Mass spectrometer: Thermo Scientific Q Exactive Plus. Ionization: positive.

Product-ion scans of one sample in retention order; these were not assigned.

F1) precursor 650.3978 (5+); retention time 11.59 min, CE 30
<peaks>
237.0758 [999]
281.1021 [397]
325.1283 [287]
646.7919 [202]
646.9911 [190]
650.3920 [172]
369.1547 [163]
647.1915 [136]
238.0792 [125]
243.1514 [123]
265.1644 [102]
413.1807 [81]
283.1748 [81]
647.3907 [68]
251.6645 [68]
327.2010 [61]
646.5953 [61]
229.6518 [60]
643.5853 [56]
309.1902 [54]
282.1057 [50]
307.1178 [48]
</peaks>

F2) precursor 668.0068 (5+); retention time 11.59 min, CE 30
<peaks>
237.0759 [999]
281.1021 [345]
664.4011 [258]
664.6011 [257]
325.1284 [214]
668.0078 [183]
238.0793 [142]
369.1547 [135]
664.7990 [132]
664.2117 [129]
243.1516 [104]
265.1646 [96]
664.9985 [73]
413.1809 [70]
283.1743 [68]
229.6519 [57]
282.1055 [53]
309.1910 [51]
327.2016 [50]
251.6643 [46]
353.2177 [45]
797.4810 [44]
</peaks>

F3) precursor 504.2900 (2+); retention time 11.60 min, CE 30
<peaks>
89.0597 [999]
110.0362 [799]
207.0652 [739]
133.0858 [606]
73.0288 [324]
87.0441 [302]
193.0492 [272]
237.0758 [271]
177.1120 [253]
88.0232 [241]
163.0387 [187]
149.0234 [159]
102.0676 [149]
80.0547 [106]
281.1020 [104]
124.0807 [98]
103.0388 [96]
110.5378 [94]
176.0757 [83]
221.1389 [81]
325.1287 [77]
385.0907 [74]
</peaks>

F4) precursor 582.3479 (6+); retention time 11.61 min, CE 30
<peaks>
281.1021 [999]
325.1285 [735]
369.1548 [472]
243.1520 [311]
265.1643 [274]
413.1808 [249]
282.1059 [220]
283.1749 [204]
309.1925 [137]
457.2091 [135]
326.1323 [131]
263.0901 [127]
327.2006 [121]
251.6644 [112]
353.2157 [111]
317.1593 [102]
307.1173 [98]
370.1602 [96]
723.4345 [90]
295.1471 [90]
273.6775 [89]
255.0864 [89]
</peaks>

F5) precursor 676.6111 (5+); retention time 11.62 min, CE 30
<peaks>
237.0759 [999]
281.1021 [371]
325.1285 [227]
369.1545 [144]
673.2082 [141]
238.0791 [134]
243.1515 [115]
673.4064 [103]
265.1649 [102]
674.2452 [95]
676.6121 [85]
674.4103 [81]
674.0861 [76]
283.1745 [70]
309.1910 [69]
413.1801 [69]
673.9097 [68]
673.0111 [53]
251.6649 [51]
263.0912 [49]
282.1052 [47]
353.2174 [47]
</peaks>

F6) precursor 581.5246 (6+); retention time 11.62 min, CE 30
<peaks>
281.1020 [999]
325.1284 [728]
369.1544 [450]
243.1514 [372]
265.1648 [264]
413.1810 [253]
283.1747 [226]
282.1056 [166]
309.1915 [154]
251.6652 [150]
263.0916 [141]
326.1326 [137]
431.1241 [131]
576.0052 [130]
327.2009 [126]
457.2054 [122]
273.6791 [120]
353.2157 [118]
243.6525 [115]
370.1574 [111]
307.1187 [111]
273.1318 [110]
</peaks>

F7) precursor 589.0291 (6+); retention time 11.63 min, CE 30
<peaks>
281.1021 [999]
325.1284 [671]
369.1548 [446]
243.1517 [299]
265.1644 [269]
413.1802 [229]
283.1750 [173]
309.1908 [134]
263.0919 [134]
251.6646 [131]
327.2009 [119]
326.1329 [112]
457.2053 [111]
273.6784 [108]
282.1053 [107]
307.1175 [105]
353.2182 [104]
323.1128 [99]
370.1599 [95]
415.2513 [94]
295.1455 [88]
371.2277 [83]
</peaks>

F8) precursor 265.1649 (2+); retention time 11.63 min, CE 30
<peaks>
69.1544 [999]
89.0596 [832]
97.4232 [609]
133.0853 [530]
156.2211 [518]
81.4664 [509]
203.6637 [493]
319.2445 [426]
106.1450 [388]
53.4899 [383]
209.2014 [380]
72.9804 [359]
114.6858 [339]
</peaks>

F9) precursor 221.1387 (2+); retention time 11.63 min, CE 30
<peaks>
119.0853 [999]
175.1483 [996]
73.0288 [916]
178.1219 [757]
153.0913 [731]
70.6236 [729]
111.0801 [707]
203.1429 [699]
107.0855 [687]
70.6185 [671]
193.1593 [572]
321.6328 [571]
121.0650 [567]
163.1105 [545]
161.1330 [543]
158.6580 [524]
84.8008 [519]
119.9617 [517]
165.0901 [514]
89.0596 [513]
123.0799 [508]
197.8054 [499]
</peaks>

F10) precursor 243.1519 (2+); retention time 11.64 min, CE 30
<peaks>
243.1497 [999]
68.5189 [475]
97.4252 [331]
230.4400 [184]
68.5154 [177]
73.0294 [144]
186.2192 [134]
296.5727 [129]
71.0501 [122]
54.5491 [119]
153.2839 [117]
92.2736 [115]
108.4154 [111]
</peaks>

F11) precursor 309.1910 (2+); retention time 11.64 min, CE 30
<peaks>
59.0496 [999]
89.0599 [447]
133.0859 [325]
73.0289 [278]
391.1507 [218]
149.0959 [217]
273.1852 [211]
604.3444 [210]
361.6152 [201]
175.4395 [187]
94.1885 [186]
201.5778 [185]
250.2588 [178]
98.1504 [167]
137.7826 [163]
81.0702 [161]
88.3639 [161]
</peaks>

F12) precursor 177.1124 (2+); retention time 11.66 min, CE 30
<peaks>
149.0233 [999]
88.0215 [590]
146.9614 [195]
121.1008 [177]
265.5003 [147]
128.9510 [141]
107.0859 [133]
52.7920 [114]
172.0422 [108]
99.2495 [101]
302.5492 [100]
88.9690 [98]
153.9378 [96]
52.4401 [93]
</peaks>

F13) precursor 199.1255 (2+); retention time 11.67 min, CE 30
<peaks>
148.9770 [999]
69.0704 [943]
128.9507 [804]
111.1167 [767]
146.9615 [693]
176.9590 [659]
68.3231 [631]
130.9664 [294]
97.4276 [283]
97.4216 [262]
74.0969 [260]
88.9682 [189]
176.9721 [174]
116.5643 [171]
330.0058 [163]
83.0859 [146]
87.8273 [145]
60.5981 [144]
164.9419 [144]
55.9351 [143]
55.6307 [142]
212.7568 [142]
</peaks>

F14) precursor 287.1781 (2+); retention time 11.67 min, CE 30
<peaks>
203.0705 [999]
241.1943 [891]
73.0290 [474]
131.0851 [442]
133.0856 [404]
77.9196 [361]
181.3210 [334]
54.1420 [322]
</peaks>

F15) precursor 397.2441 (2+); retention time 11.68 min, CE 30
<peaks>
59.0497 [999]
68.1651 [887]
89.0596 [816]
133.0857 [723]
73.0290 [580]
97.4240 [516]
87.0441 [464]
110.0363 [436]
81.0702 [420]
277.1616 [418]
379.2986 [346]
117.0909 [324]
161.1322 [317]
253.1945 [294]
213.1638 [292]
133.1014 [259]
95.0854 [248]
159.1169 [242]
145.1008 [236]
124.0804 [214]
177.1119 [213]
80.0549 [212]
</peaks>

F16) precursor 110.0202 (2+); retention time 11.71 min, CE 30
<peaks>
69.6358 [999]
97.4248 [537]
112.5357 [518]
106.9209 [503]
151.5000 [494]
132.8116 [490]
52.3222 [470]
59.6320 [450]
122.9272 [445]
107.8438 [435]
55.5999 [434]
71.0591 [409]
73.5211 [404]
</peaks>

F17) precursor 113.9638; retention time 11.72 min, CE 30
<peaks>
68.2953 [999]
97.4218 [520]
97.4278 [476]
103.0255 [252]
110.3088 [246]
59.2195 [243]
94.6144 [231]
</peaks>

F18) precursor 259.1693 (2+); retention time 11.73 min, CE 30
<peaks>
85.0285 [999]
57.0705 [744]
88.0394 [479]
95.0855 [332]
71.0859 [294]
144.5671 [288]
69.0704 [237]
60.0813 [237]
55.0549 [235]
162.1126 [214]
67.0547 [187]
81.0701 [186]
83.0856 [180]
396.3104 [163]
86.9901 [160]
461.2693 [132]
447.2501 [117]
267.1582 [115]
58.9954 [105]
326.2317 [100]
312.2148 [97]
55.8096 [93]
</peaks>

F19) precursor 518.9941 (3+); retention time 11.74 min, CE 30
<peaks>
207.0652 [999]
133.0858 [800]
110.0362 [584]
163.0388 [448]
177.1120 [350]
193.0495 [330]
237.0753 [260]
121.0648 [214]
149.0231 [179]
208.0682 [128]
281.1012 [127]
221.1387 [119]
124.0806 [102]
199.1251 [102]
146.0934 [86]
131.0700 [84]
325.1296 [78]
299.0614 [75]
501.1402 [74]
243.1512 [69]
155.0988 [67]
110.5376 [67]
</peaks>

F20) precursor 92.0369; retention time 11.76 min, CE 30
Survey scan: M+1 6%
<peaks>
52.0188 [999]
89.0018 [719]
59.9308 [209]
65.0141 [128]
</peaks>

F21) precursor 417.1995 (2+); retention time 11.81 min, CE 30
<peaks>
206.0574 [999]
325.1281 [225]
184.0443 [213]
206.5592 [205]
89.0597 [136]
303.1153 [113]
385.0914 [77]
325.6303 [67]
429.1189 [62]
333.6411 [53]
193.0492 [49]
133.0860 [48]
195.1224 [42]
473.1444 [41]
</peaks>

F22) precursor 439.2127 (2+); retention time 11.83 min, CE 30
<peaks>
206.0573 [999]
184.0441 [249]
206.5590 [227]
325.1282 [193]
89.0597 [173]
347.1411 [153]
385.0908 [103]
325.6299 [74]
347.6434 [70]
473.1435 [69]
193.0492 [67]
133.0856 [65]
429.1186 [57]
184.5457 [52]
67.8797 [50]
333.6417 [48]
303.1155 [48]
355.6545 [43]
</peaks>

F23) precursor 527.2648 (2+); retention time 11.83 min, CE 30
<peaks>
193.0494 [999]
89.0597 [744]
110.0361 [687]
133.0858 [458]
149.0233 [400]
237.0756 [396]
385.0916 [326]
206.0574 [249]
429.1178 [196]
87.0441 [187]
73.0288 [184]
177.1120 [156]
413.7248 [140]
88.0231 [136]
281.1018 [107]
405.2107 [106]
509.3481 [98]
194.0526 [97]
102.0674 [91]
110.5377 [89]
844.4504 [81]
80.0547 [78]
</peaks>

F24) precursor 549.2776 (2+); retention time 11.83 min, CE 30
<peaks>
193.0493 [999]
89.0597 [641]
110.0361 [551]
237.0756 [478]
133.0857 [386]
149.0233 [373]
385.0914 [335]
429.1177 [297]
206.0573 [210]
435.7381 [174]
87.0441 [139]
177.1120 [135]
531.7585 [108]
427.2244 [103]
88.0231 [96]
194.0529 [81]
281.1019 [78]
888.4783 [76]
184.0441 [71]
110.5378 [70]
436.2401 [70]
341.0652 [67]
</peaks>

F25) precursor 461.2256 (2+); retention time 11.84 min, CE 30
<peaks>
206.0573 [999]
89.0597 [247]
184.0441 [246]
347.1413 [202]
206.5590 [195]
385.0912 [131]
369.1542 [115]
325.1282 [110]
133.0858 [92]
355.6542 [85]
347.6427 [74]
193.0494 [72]
429.1175 [72]
377.6678 [69]
473.1425 [69]
369.6560 [60]
184.5457 [45]
325.6298 [42]
110.0361 [40]
</peaks>

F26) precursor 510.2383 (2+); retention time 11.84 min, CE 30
<peaks>
193.0494 [999]
89.0597 [888]
206.0574 [725]
110.0361 [684]
237.0757 [549]
133.0858 [542]
149.0233 [441]
184.0440 [272]
429.1180 [265]
385.0915 [222]
87.0441 [219]
73.0288 [190]
88.0231 [187]
177.1119 [183]
206.5590 [181]
281.1021 [114]
325.1279 [93]
194.0537 [80]
110.5376 [79]
102.0678 [76]
473.1454 [66]
162.0309 [65]
</peaks>

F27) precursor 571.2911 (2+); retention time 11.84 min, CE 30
<peaks>
193.0493 [999]
89.0597 [738]
110.0361 [550]
133.0858 [475]
237.0756 [459]
429.1176 [378]
149.0233 [372]
385.0914 [361]
206.0573 [285]
177.1119 [176]
87.0441 [176]
457.7513 [149]
553.7719 [123]
88.0231 [122]
281.1017 [98]
184.0441 [85]
194.0528 [80]
102.0675 [79]
110.5378 [75]
80.0547 [71]
341.0652 [70]
430.1207 [69]
</peaks>

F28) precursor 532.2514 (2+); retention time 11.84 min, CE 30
<peaks>
89.0597 [999]
193.0494 [888]
206.0574 [743]
110.0362 [739]
133.0858 [676]
237.0756 [499]
429.1180 [427]
149.0233 [411]
177.1120 [280]
184.0440 [263]
385.0916 [248]
87.0441 [225]
88.0232 [189]
206.5590 [160]
281.1024 [121]
110.5379 [96]
102.0676 [94]
80.0546 [93]
325.1284 [85]
124.0805 [78]
430.1213 [78]
198.0886 [77]
</peaks>

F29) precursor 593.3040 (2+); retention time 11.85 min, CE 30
<peaks>
193.0495 [999]
89.0598 [934]
110.0362 [630]
133.0858 [630]
429.1180 [585]
237.0759 [523]
149.0234 [425]
385.0917 [419]
206.0575 [366]
177.1121 [263]
303.1705 [245]
87.0442 [224]
180.1018 [200]
575.7854 [194]
184.0442 [143]
88.0232 [135]
102.0675 [126]
479.7646 [124]
281.1020 [116]
740.4636 [116]
221.1384 [101]
473.1440 [91]
</peaks>

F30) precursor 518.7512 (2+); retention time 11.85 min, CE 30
<peaks>
206.0575 [999]
89.0598 [627]
193.0495 [478]
133.0858 [394]
110.0362 [335]
184.0441 [243]
73.0288 [207]
149.0235 [203]
237.0758 [200]
385.0916 [189]
206.5591 [181]
177.1121 [154]
87.0441 [153]
429.1177 [139]
435.1944 [96]
413.1806 [91]
386.0945 [85]
281.1007 [76]
80.0547 [75]
473.1441 [69]
88.0232 [65]
228.0712 [62]
</peaks>

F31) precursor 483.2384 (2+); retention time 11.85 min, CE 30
<peaks>
206.0574 [999]
162.1124 [315]
89.0597 [293]
184.0441 [254]
206.5590 [208]
369.1544 [155]
385.0913 [144]
133.0858 [139]
117.0909 [136]
347.1411 [112]
473.1434 [90]
193.0495 [84]
429.1176 [81]
175.1327 [75]
377.6680 [73]
391.1669 [72]
325.1277 [67]
369.6560 [55]
184.5458 [53]
466.2126 [52]
347.6432 [52]
399.6806 [45]
</peaks>

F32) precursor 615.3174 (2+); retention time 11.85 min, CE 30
<peaks>
89.0597 [999]
193.0493 [763]
133.0857 [749]
110.0361 [588]
429.1176 [517]
206.0573 [410]
237.0756 [388]
385.0913 [370]
149.0233 [330]
87.0441 [303]
177.1120 [298]
597.7979 [152]
102.0674 [151]
88.0231 [147]
184.0441 [142]
221.1383 [135]
124.0805 [118]
281.1019 [108]
784.4893 [99]
473.1437 [91]
430.1206 [81]
206.5591 [78]
</peaks>

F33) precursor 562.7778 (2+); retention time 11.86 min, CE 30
<peaks>
89.0597 [999]
206.0573 [776]
193.0494 [663]
133.0858 [639]
110.0361 [516]
237.0755 [335]
149.0233 [319]
87.0441 [300]
184.0441 [280]
177.1120 [263]
429.1176 [226]
385.0916 [207]
88.0231 [152]
102.0675 [151]
80.0547 [136]
206.5590 [129]
281.1020 [102]
124.0805 [99]
162.0312 [78]
221.1385 [77]
473.1441 [74]
146.0936 [71]
</peaks>

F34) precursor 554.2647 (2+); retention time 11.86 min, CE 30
<peaks>
206.0574 [999]
89.0597 [982]
133.0858 [646]
193.0495 [487]
110.0361 [456]
184.0441 [355]
177.1121 [276]
149.0234 [267]
237.0757 [255]
429.1180 [254]
206.5592 [253]
87.0441 [247]
385.0916 [179]
102.0675 [139]
88.0231 [138]
80.0546 [128]
162.0311 [125]
473.1435 [106]
221.1383 [95]
124.0805 [92]
101.0596 [88]
281.1021 [84]
</peaks>

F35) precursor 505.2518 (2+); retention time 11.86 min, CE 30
<peaks>
206.0573 [999]
89.0597 [379]
184.0442 [268]
206.5590 [193]
133.0858 [191]
385.0915 [166]
369.1543 [154]
391.1670 [139]
399.6806 [112]
193.0494 [101]
429.1177 [96]
473.1439 [86]
347.1411 [86]
413.1808 [83]
377.6677 [75]
110.0362 [69]
488.2247 [54]
325.1284 [54]
177.1120 [53]
421.6938 [52]
184.5458 [48]
391.6680 [44]
</peaks>

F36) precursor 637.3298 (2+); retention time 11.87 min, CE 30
<peaks>
89.0597 [999]
133.0858 [830]
193.0494 [641]
110.0361 [572]
206.0574 [554]
429.1177 [511]
177.1120 [352]
237.0756 [342]
385.0913 [314]
149.0233 [304]
184.0441 [189]
221.1384 [160]
102.0674 [159]
473.1441 [127]
619.8110 [126]
88.0231 [125]
124.0806 [120]
281.1017 [113]
206.5591 [111]
828.5158 [97]
117.0909 [89]
199.1251 [86]
</peaks>

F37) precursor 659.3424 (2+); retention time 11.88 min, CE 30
<peaks>
133.0858 [999]
206.0573 [738]
193.0494 [656]
110.0361 [619]
429.1178 [528]
177.1120 [445]
149.0233 [352]
385.0915 [346]
237.0757 [338]
184.0441 [252]
102.0674 [209]
221.1385 [180]
124.0806 [166]
206.5591 [150]
473.1438 [146]
281.1019 [122]
199.1251 [115]
131.0701 [108]
641.8241 [106]
117.0909 [105]
146.0936 [100]
430.1208 [80]
</peaks>

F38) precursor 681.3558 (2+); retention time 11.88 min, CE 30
<peaks>
133.0858 [999]
193.0494 [673]
206.0574 [672]
110.0361 [571]
429.1179 [495]
177.1120 [404]
149.0233 [360]
385.0914 [359]
237.0757 [312]
184.0442 [225]
102.0675 [204]
221.1384 [185]
473.1440 [142]
206.5591 [136]
199.1252 [131]
124.0805 [125]
117.0909 [125]
281.1020 [124]
146.0936 [100]
131.0701 [91]
663.8378 [86]
430.1215 [86]
</peaks>

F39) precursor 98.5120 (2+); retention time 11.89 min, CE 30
<peaks>
81.0700 [999]
57.9354 [401]
113.9638 [386]
72.9375 [385]
79.0547 [311]
87.0042 [304]
55.0548 [160]
98.5115 [144]
71.0495 [129]
97.0094 [111]
101.2215 [97]
96.9160 [97]
52.1358 [88]
</peaks>

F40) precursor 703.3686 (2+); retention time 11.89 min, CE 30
<peaks>
133.0858 [999]
206.0574 [749]
193.0494 [605]
110.0362 [526]
177.1120 [444]
429.1178 [419]
149.0233 [376]
385.0915 [316]
237.0757 [314]
184.0442 [262]
221.1384 [193]
102.0675 [186]
206.5591 [168]
473.1440 [146]
124.0806 [143]
117.0909 [137]
281.1020 [123]
199.1252 [104]
131.0701 [97]
146.0936 [86]
162.0311 [79]
325.1281 [78]
</peaks>

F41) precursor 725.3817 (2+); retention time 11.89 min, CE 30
<peaks>
133.0858 [999]
206.0574 [719]
193.0494 [639]
110.0361 [514]
429.1178 [500]
177.1120 [424]
385.0915 [411]
149.0233 [349]
237.0757 [310]
184.0441 [260]
221.1385 [177]
102.0674 [170]
473.1440 [170]
206.5591 [161]
124.0806 [152]
117.0909 [125]
281.1020 [111]
430.1212 [102]
131.0701 [95]
146.0937 [94]
199.1252 [92]
725.3809 [92]
</peaks>

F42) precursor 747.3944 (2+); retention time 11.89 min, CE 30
<peaks>
133.0858 [999]
206.0574 [660]
193.0494 [580]
429.1179 [535]
110.0362 [478]
177.1120 [442]
385.0916 [380]
237.0757 [313]
149.0233 [296]
184.0441 [239]
221.1384 [196]
473.1438 [192]
206.5591 [156]
747.3950 [141]
117.0909 [134]
281.1018 [132]
124.0805 [130]
131.0701 [104]
199.1251 [103]
430.1220 [91]
146.0937 [90]
517.1699 [84]
</peaks>

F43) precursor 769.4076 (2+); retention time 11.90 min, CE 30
<peaks>
133.0858 [999]
206.0574 [742]
193.0494 [645]
429.1180 [555]
385.0915 [460]
177.1120 [442]
110.0362 [419]
149.0233 [325]
237.0758 [292]
184.0441 [286]
206.5591 [201]
473.1440 [200]
221.1384 [197]
117.0909 [134]
430.1212 [129]
124.0805 [128]
769.4106 [122]
199.1253 [108]
281.1020 [105]
386.0954 [100]
131.0701 [94]
341.0658 [93]
</peaks>

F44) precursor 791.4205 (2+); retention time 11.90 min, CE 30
<peaks>
133.0858 [999]
206.0575 [804]
193.0495 [651]
429.1180 [551]
110.0362 [509]
385.0918 [491]
177.1121 [390]
149.0234 [360]
237.0758 [313]
184.0442 [295]
473.1443 [197]
791.4243 [187]
206.5593 [172]
221.1385 [170]
117.0910 [147]
281.1021 [124]
124.0806 [119]
430.1219 [103]
341.0661 [101]
386.0950 [93]
131.0701 [93]
162.0312 [91]
</peaks>

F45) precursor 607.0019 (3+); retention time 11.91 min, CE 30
<peaks>
206.0574 [999]
133.0858 [637]
193.0494 [455]
184.0441 [333]
177.1120 [307]
385.0916 [253]
206.5591 [242]
149.0233 [236]
429.1181 [208]
237.0757 [197]
221.1384 [152]
162.0311 [114]
473.1439 [110]
281.1022 [84]
199.1251 [79]
146.0936 [73]
184.5459 [64]
131.0702 [60]
325.1282 [57]
386.0951 [57]
155.0990 [52]
243.1515 [49]
</peaks>

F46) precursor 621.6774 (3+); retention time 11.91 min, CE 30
<peaks>
206.0574 [999]
133.0858 [556]
193.0495 [411]
184.0441 [307]
177.1121 [279]
206.5591 [243]
385.0915 [229]
149.0233 [203]
429.1182 [177]
237.0758 [173]
221.1384 [132]
162.0311 [118]
473.1441 [99]
199.1252 [82]
281.1020 [74]
184.5458 [69]
146.0937 [62]
207.0618 [54]
325.1283 [52]
155.0989 [50]
168.1067 [46]
131.0701 [44]
</peaks>

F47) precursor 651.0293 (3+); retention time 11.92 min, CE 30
<peaks>
206.0574 [999]
193.0494 [416]
184.0441 [318]
177.1120 [304]
385.0916 [250]
206.5590 [227]
429.1180 [219]
149.0233 [200]
237.0757 [189]
221.1384 [149]
162.0310 [122]
473.1443 [113]
199.1252 [85]
281.1020 [81]
325.1283 [70]
184.5459 [68]
146.0937 [65]
386.0948 [59]
430.1210 [53]
155.0990 [49]
243.1513 [48]
168.1068 [46]
</peaks>

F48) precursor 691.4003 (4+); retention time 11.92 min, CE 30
<peaks>
206.0574 [999]
193.0495 [368]
206.5591 [245]
385.0919 [234]
429.1181 [224]
221.1384 [217]
237.0757 [199]
199.1253 [125]
473.1443 [124]
281.1021 [106]
325.1283 [81]
265.1646 [66]
243.1516 [63]
386.0957 [53]
369.1547 [53]
207.0612 [51]
517.1701 [51]
687.1422 [48]
430.1215 [46]
283.1748 [41]
229.6519 [41]
</peaks>

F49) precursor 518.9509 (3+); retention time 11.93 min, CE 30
<peaks>
206.0574 [999]
133.0858 [318]
184.0441 [284]
206.5590 [274]
385.0912 [158]
177.1120 [147]
193.0495 [141]
110.0361 [93]
162.0311 [89]
429.1178 [84]
473.1432 [75]
149.0233 [70]
184.5459 [59]
237.0757 [55]
369.1544 [50]
325.1286 [48]
207.0602 [44]
221.1380 [44]
</peaks>

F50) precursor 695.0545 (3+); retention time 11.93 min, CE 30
<peaks>
206.0574 [999]
193.0495 [394]
184.0442 [351]
177.1120 [331]
385.0916 [265]
206.5591 [256]
429.1180 [227]
149.0234 [206]
237.0758 [201]
221.1385 [161]
473.1445 [134]
162.0311 [122]
281.1019 [105]
199.1252 [90]
184.5459 [74]
325.1284 [69]
243.1516 [64]
386.0950 [63]
146.0937 [60]
430.1214 [55]
168.1068 [52]
155.0989 [51]
</peaks>

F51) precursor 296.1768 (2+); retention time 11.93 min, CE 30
<peaks>
85.0285 [999]
60.0813 [245]
81.0701 [205]
296.1785 [175]
67.0547 [169]
95.0854 [146]
93.0699 [141]
91.0542 [138]
235.6668 [131]
79.0545 [129]
105.0698 [124]
144.1018 [124]
88.0394 [102]
131.0853 [98]
119.0854 [97]
162.1126 [86]
107.0854 [85]
133.1012 [79]
121.1011 [78]
117.0698 [77]
256.1538 [76]
145.1010 [63]
</peaks>

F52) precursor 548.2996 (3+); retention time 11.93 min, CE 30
<peaks>
206.0574 [999]
133.0858 [367]
184.0441 [290]
206.5591 [242]
177.1120 [167]
193.0495 [148]
385.0915 [148]
149.0233 [80]
429.1177 [77]
162.0311 [76]
473.1446 [75]
221.1384 [71]
184.5460 [63]
124.0805 [41]
237.0758 [40]
</peaks>

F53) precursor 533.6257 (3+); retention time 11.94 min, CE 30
<peaks>
206.0574 [999]
133.0858 [368]
184.0441 [329]
206.5590 [244]
193.0494 [169]
385.0919 [149]
177.1120 [149]
162.0311 [114]
149.0235 [81]
429.1186 [80]
473.1446 [72]
184.5458 [64]
221.1384 [63]
199.1250 [57]
124.0808 [49]
237.0758 [48]
207.0614 [46]
517.1707 [44]
</peaks>

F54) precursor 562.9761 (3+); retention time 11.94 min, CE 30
<peaks>
206.0574 [999]
133.0858 [389]
184.0442 [298]
206.5591 [235]
193.0494 [192]
177.1120 [188]
385.0917 [162]
149.0233 [135]
162.0311 [102]
429.1180 [92]
221.1384 [89]
473.1446 [85]
237.0760 [72]
184.5457 [57]
199.1251 [52]
386.0938 [45]
124.0807 [43]
281.1021 [43]
325.1275 [42]
146.0939 [42]
207.0605 [42]
369.1541 [40]
</peaks>

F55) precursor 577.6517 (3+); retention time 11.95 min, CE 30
<peaks>
206.0574 [999]
133.0858 [509]
184.0441 [331]
206.5591 [264]
177.1120 [252]
193.0494 [234]
385.0914 [176]
149.0233 [152]
221.1384 [109]
162.0311 [106]
429.1185 [105]
473.1442 [93]
237.0758 [84]
184.5457 [77]
124.0806 [76]
199.1253 [57]
146.0937 [57]
281.1019 [57]
325.1289 [51]
131.0701 [49]
517.1690 [47]
207.0618 [45]
</peaks>

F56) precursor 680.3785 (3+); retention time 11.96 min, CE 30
<peaks>
206.0574 [999]
193.0495 [421]
177.1121 [394]
184.0442 [329]
385.0917 [248]
206.5592 [223]
237.0759 [213]
149.0234 [206]
221.1385 [199]
429.1179 [180]
281.1021 [139]
162.0311 [121]
199.1252 [120]
473.1440 [114]
146.0936 [91]
325.1284 [84]
168.1068 [69]
184.5458 [68]
207.0622 [62]
155.0988 [60]
369.1548 [55]
243.1514 [53]
</peaks>

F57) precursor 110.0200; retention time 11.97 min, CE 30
<peaks>
97.4254 [999]
93.3322 [871]
98.5683 [851]
63.3170 [827]
73.1778 [773]
70.4757 [682]
</peaks>

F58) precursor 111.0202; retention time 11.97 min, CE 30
<peaks>
97.4243 [999]
67.3755 [120]
59.3928 [113]
64.1317 [108]
</peaks>

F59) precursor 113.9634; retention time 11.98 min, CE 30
<peaks>
68.2398 [999]
68.2359 [812]
97.4218 [644]
97.4278 [616]
108.4462 [297]
79.9062 [279]
77.0977 [260]
51.8562 [257]
</peaks>

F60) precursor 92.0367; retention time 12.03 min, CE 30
<peaks>
52.0188 [999]
89.0021 [623]
59.9307 [142]
89.9079 [112]
</peaks>

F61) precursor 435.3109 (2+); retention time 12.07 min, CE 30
<peaks>
117.0909 [999]
89.0598 [808]
133.0859 [407]
118.0862 [283]
371.2285 [188]
678.4584 [185]
206.0575 [181]
184.0447 [181]
620.4183 [179]
177.1120 [178]
175.1323 [177]
87.0443 [171]
545.3546 [130]
110.0364 [127]
381.2805 [122]
118.0940 [119]
99.0805 [113]
399.2892 [103]
562.3767 [98]
417.3005 [90]
233.1750 [88]
621.4213 [85]
</peaks>

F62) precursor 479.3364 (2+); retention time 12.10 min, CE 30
<peaks>
89.0597 [999]
117.0909 [896]
133.0858 [630]
479.3359 [564]
206.0576 [443]
68.0090 [380]
87.0442 [363]
177.1121 [252]
175.1329 [238]
85.0286 [220]
110.0363 [192]
339.2899 [192]
95.0855 [187]
459.2796 [176]
69.0703 [175]
97.4264 [175]
708.4731 [168]
184.0442 [165]
81.0701 [156]
123.0552 [147]
443.3164 [137]
139.1112 [136]
</peaks>

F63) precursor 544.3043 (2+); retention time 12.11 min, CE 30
<peaks>
162.1124 [999]
89.0597 [171]
544.3038 [143]
206.0573 [122]
133.0857 [110]
485.2311 [70]
110.0362 [62]
87.0441 [59]
103.0389 [50]
193.0494 [45]
117.0909 [44]
</peaks>
